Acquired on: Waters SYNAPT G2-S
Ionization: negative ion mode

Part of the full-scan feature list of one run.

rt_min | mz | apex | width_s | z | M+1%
5.94 | 464.129 | 1.6e3 | 3 | - | -
5.94 | 239.070 | 1.3e3 | 4 | - | -
5.94 | 224.099 | 1.1e3 | 4 | - | -
5.94 | 183.102 | 9.7e2 | 9 | - | -
5.94 | 453.177 | 9.6e2 | 5 | - | -
5.94 | 240.124 | 7.7e2 | 5 | - | -
5.94 | 288.128 | 7.6e2 | 10 | - | -
5.94 | 371.117 | 5.4e2 | 9 | - | -
5.94 | 555.043 | 5.2e2 | 10 | - | -
5.94 | 425.215 | 4.3e2 | 10 | - | -
5.94 | 443.188 | 3.5e2 | 7 | - | -
5.94 | 243.125 | 3.3e2 | 6 | - | -
5.94 | 361.203 | 3.0e2 | 4 | - | -
5.94 | 571.039 | 2.9e2 | 10 | - | -
5.94 | 405.212 | 2.9e2 | 11 | - | -
5.94 | 111.008 | 2.6e2 | 8 | - | -
5.94 | 164.072 | 2.6e2 | 18 | - | -
5.96 | 589.115 | 3.9e3 | 5 | 1 | 30
5.96 | 481.163 | 3.2e3 | 3 | - | -
5.96 | 267.124 | 2.4e3 | 6 | - | -
5.96 | 155.107 | 2.2e3 | 4 | - | -
5.96 | 291.145 | 1.9e3 | 3 | - | -
5.96 | 299.056 | 1.9e3 | 4 | - | -
5.96 | 364.998 | 1.3e3 | 14 | - | -
5.96 | 285.041 | 9.0e2 | 12 | - | -
5.96 | 359.171 | 8.2e2 | 10 | - | -
5.96 | 508.223 | 8.1e2 | 4 | - | -
5.96 | 821.326 | 6.9e2 | 4 | - | -
5.96 | 541.031 | 6.2e2 | 23 | - | -
5.96 | 509.041 | 5.4e2 | 18 | - | -
5.96 | 517.069 | 4.8e2 | 5 | - | -
5.96 | 515.068 | 4.3e2 | 7 | - | -
5.96 | 543.047 | 3.3e2 | 6 | - | -
5.96 | 559.078 | 3.2e2 | 11 | - | -
5.96 | 527.045 | 2.4e2 | 8 | - | -
5.98 | 217.017 | 1.8e3 | 15 | - | -
5.98 | 525.035 | 1.8e3 | 32 | - | -
5.98 | 404.176 | 1.5e3 | 10 | 1 | 23
5.98 | 401.182 | 1.2e3 | 6 | - | -
5.98 | 137.096 | 1.0e3 | 5 | - | -
5.98 | 503.085 | 1.0e3 | 10 | - | -
5.98 | 245.140 | 9.6e2 | 6 | - | -
5.98 | 535.053 | 7.0e2 | 22 | - | -
5.98 | 529.068 | 6.1e2 | 15 | - | -
5.98 | 229.145 | 5.9e2 | 10 | - | -
5.98 | 349.201 | 4.2e2 | 7 | - | -
5.98 | 315.182 | 3.8e2 | 7 | - | -
5.98 | 225.042 | 2.8e2 | 6 | - | -
5.99 | 285.171 | 1.7e3 | 3 | - | -
5.99 | 197.155 | 1.6e3 | 6 | - | -
5.99 | 268.156 | 1.2e3 | 4 | - | -
5.99 | 413.181 | 1.1e3 | 7 | - | -
5.99 | 379.213 | 9.9e2 | 3 | - | -
5.99 | 303.146 | 9.7e2 | 6 | - | -
5.99 | 495.225 | 9.7e2 | 7 | - | -
5.99 | 455.192 | 9.4e2 | 11 | - | -
5.99 | 409.187 | 8.7e2 | 5 | - | -
5.99 | 267.160 | 8.4e2 | 5 | - | -
5.99 | 390.193 | 7.7e2 | 4 | - | -
5.99 | 321.091 | 7.6e2 | 5 | - | -
5.99 | 378.160 | 7.5e2 | 13 | - | -
5.99 | 332.153 | 6.8e2 | 9 | - | -
5.99 | 461.109 | 6.4e2 | 4 | - | -
5.99 | 354.989 | 5.5e2 | 4 | - | -
5.99 | 529.063 | 4.8e2 | 13 | - | -
5.99 | 181.051 | 3.5e2 | 8 | - | -
5.99 | 306.995 | 3.0e2 | 9 | - | -
6.01 | 286.166 | 4.4e3 | 5 | - | -
6.01 | 553.103 | 4.2e3 | 9 | 1 | 27
6.01 | 198.113 | 3.3e3 | 5 | - | -
6.01 | 415.197 | 2.4e3 | 4 | - | -
6.01 | 229.018 | 2.0e3 | 11 | - | -
6.01 | 200.129 | 1.9e3 | 4 | - | -
6.01 | 445.246 | 1.8e3 | 6 | - | -
6.01 | 119.050 | 1.8e3 | 14 | - | -
6.01 | 230.140 | 1.6e3 | 4 | - | -
6.01 | 451.219 | 1.6e3 | 5 | - | -
6.01 | 269.140 | 1.3e3 | 7 | - | -
6.01 | 379.176 | 7.8e2 | 13 | - | -
6.01 | 573.129 | 6.2e2 | 9 | - | -
6.01 | 253.145 | 5.0e2 | 17 | - | -
6.01 | 149.061 | 4.6e2 | 8 | - | -
6.01 | 365.034 | 3.9e2 | 7 | - | -
6.01 | 411.167 | 3.3e2 | 20 | - | -
6.03 | 349.002 | 3.8e3 | 7 | 1 | 17
6.03 | 281.140 | 3.2e3 | 8 | - | -
6.03 | 269.046 | 2.0e3 | 10 | - | -
6.03 | 431.228 | 1.8e3 | 5 | - | -
6.03 | 432.226 | 1.6e3 | 5 | - | -
6.03 | 411.202 | 1.6e3 | 7 | - | -
6.03 | 557.135 | 1.2e3 | 13 | - | -
6.03 | 270.172 | 1.0e3 | 5 | - | -
6.03 | 367.175 | 1.0e3 | 6 | - | -
6.03 | 332.118 | 9.9e2 | 8 | - | -
6.03 | 407.008 | 7.0e2 | 11 | - | -
6.03 | 343.213 | 6.8e2 | 6 | - | -
6.03 | 250.112 | 6.7e2 | 9 | - | -
6.03 | 346.134 | 6.6e2 | 9 | - | -
6.03 | 283.155 | 6.3e2 | 16 | - | -
6.03 | 261.007 | 5.7e2 | 13 | - | -
